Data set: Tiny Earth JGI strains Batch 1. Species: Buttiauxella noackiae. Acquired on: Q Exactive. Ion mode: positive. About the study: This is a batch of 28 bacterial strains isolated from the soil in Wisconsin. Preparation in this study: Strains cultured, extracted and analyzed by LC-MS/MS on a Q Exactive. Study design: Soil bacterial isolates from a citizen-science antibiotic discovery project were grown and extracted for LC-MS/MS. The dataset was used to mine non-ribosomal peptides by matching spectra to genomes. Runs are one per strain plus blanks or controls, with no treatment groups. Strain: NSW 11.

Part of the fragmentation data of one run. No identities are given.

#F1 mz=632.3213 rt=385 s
70.0675 100
71.0708 4
72.0831 7
84.0469 4
84.0833 15
86.0990 19
101.0738 4
104.0557 7
110.0742 9
115.0896 5
120.0839 5
129.1055 14
136.0790 6
147.0799 8
169.1376 4
183.1536 5
203.0901 4
203.1074 10
211.1491 4
217.1234 6
217.1386 3
226.1239 12
229.1600 14
230.1189 6
244.1348 31
244.1708 4
245.1370 4
314.1782 5

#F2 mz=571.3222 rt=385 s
70.0675 100
71.0708 4
72.0831 9
84.0469 4
84.0833 18
86.0990 17
101.0737 4
104.0557 6
110.0742 18
115.0896 5
120.0838 5
129.1055 16
136.0790 6
147.0799 11
183.1536 6
203.1074 10
211.1491 4
217.1234 9
217.1386 4
226.1239 12
229.1600 19
230.1188 8
233.1338 5
244.1348 46
244.1706 5
245.1372 5
314.1780 10
339.2102 4

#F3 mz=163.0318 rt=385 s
70.0672 30
72.0829 11
84.0466 3
84.0830 6
86.0987 20
98.9777 100
99.9811 3
101.0108 5
102.0574 2
102.9707 3
104.0553 3
104.9658 3
110.0738 3
116.0732 10
116.9885 18
119.0216 2
120.0834 4
125.0736 3
129.1050 11
130.0679 2
132.9610 11
136.0785 3
143.1208 6
148.0634 7
149.0264 9
150.9719 3
158.9997 10
161.0328 2

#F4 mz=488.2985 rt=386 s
70.0674 100
71.0708 4
72.0831 9
84.0469 6
84.0833 41
86.0989 16
101.0737 5
104.0556 6
110.0741 16
115.0895 6
116.0735 4
120.0838 6
129.1054 24
136.0789 6
147.0798 7
147.1162 4
183.1535 5
203.1073 5
217.1233 5
217.1386 4
226.1237 11
226.1600 4
229.1598 21
230.1187 4
244.1347 31
244.1708 10
245.1366 4
314.1778 5

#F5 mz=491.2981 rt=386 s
56.0516 3
70.0674 100
71.0708 4
72.0831 9
84.0469 6
84.0833 39
86.0989 16
101.0737 4
104.0556 5
110.0741 15
115.0895 6
116.0735 4
120.0838 7
129.1054 21
136.0789 6
147.0798 7
147.1162 4
183.1535 5
203.1073 5
217.1232 5
217.1385 4
226.1237 10
229.1598 19
230.1187 3
244.1346 27
244.1708 9
245.1364 3
314.1778 4

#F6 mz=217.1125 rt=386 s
56.0515 2
70.0673 43
72.0830 10
84.0468 5
84.0832 9
86.0988 18
98.9779 8
102.0576 2
104.0555 3
110.0740 4
116.0734 7
120.0836 4
125.0739 9
129.1052 11
132.9612 3
136.0787 3
143.1211 5
148.0637 4
153.1056 2
181.1010 100
182.1045 8
197.1327 6
211.1485 3

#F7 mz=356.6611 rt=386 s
56.0515 7
61.0128 4
70.0674 100
71.0707 4
72.0830 14
84.0468 10
84.0832 35
86.0989 26
102.0576 5
104.0555 6
110.0741 21
115.0894 5
116.0735 6
120.0837 8
129.1053 25
130.0529 3
130.0893 4
136.0788 5
147.0797 3
147.1161 6
148.0638 4
183.1534 3
217.1385 4
226.1234 5
226.1599 3
229.1596 13
244.1344 13
244.1707 10

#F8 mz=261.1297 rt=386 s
56.0515 4
70.0673 76
72.0830 15
84.0468 9
84.0832 22
86.0988 30
102.0576 5
104.0555 7
110.0740 13
115.0894 4
116.0734 11
120.0836 8
125.0739 8
129.1052 24
136.0787 8
143.1211 8
147.0796 4
147.1160 5
148.0637 8
181.1011 100
182.1046 8
217.1383 4
226.1234 5
229.1595 16
244.1343 13
244.1706 12
245.1342 4
261.1288 4

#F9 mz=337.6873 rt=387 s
56.0515 7
70.0674 100
71.0707 5
72.0830 15
84.0468 11
84.0832 34
86.0988 30
102.0576 6
104.0555 8
110.0740 22
115.0894 6
116.0734 8
120.0837 9
129.1052 27
130.0529 4
130.0892 4
136.0787 5
143.1211 4
147.0797 4
147.1160 6
148.0637 5
183.1533 4
217.1383 5
226.1234 6
226.1599 4
229.1596 19
244.1344 15
244.1706 12

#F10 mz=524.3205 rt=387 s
70.0675 100
71.0708 4
72.0831 10
84.0469 5
84.0833 17
86.0990 16
101.0737 4
104.0556 5
110.0742 15
115.0896 6
116.0736 4
120.0838 5
129.1054 17
136.0789 7
147.0799 9
183.1536 5
197.1331 3
203.1073 6
217.1233 5
217.1386 4
226.1238 11
229.1599 23
233.1338 4
244.1348 41
244.1708 7
245.1370 4
314.1779 6
504.2559 4

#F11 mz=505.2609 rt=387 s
70.0674 100
71.0708 4
72.0831 10
84.0469 5
84.0833 37
86.0989 16
101.0737 4
104.0556 5
110.0742 14
115.0895 7
116.0736 4
120.0838 6
129.1054 22
136.0789 7
147.0799 8
147.1162 4
183.1535 6
203.1073 6
211.1490 3
217.1233 5
217.1385 4
226.1238 13
229.1599 23
233.1337 4
244.1347 39
244.1708 9
245.1366 5
314.1779 6

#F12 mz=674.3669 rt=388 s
70.0675 100
72.0832 7
84.0834 11
86.0990 17
110.0743 9
115.0896 5
120.0839 5
129.1055 13
136.0790 8
147.0800 17
169.1376 6
183.1537 6
197.1333 5
203.1075 10
217.1234 8
217.1388 5
226.1239 14
227.1084 6
229.1601 5
233.1340 8
244.1349 69
244.1707 6
245.1187 5
245.1376 7
261.1294 5
314.1782 6
504.2570 6
631.3381 5
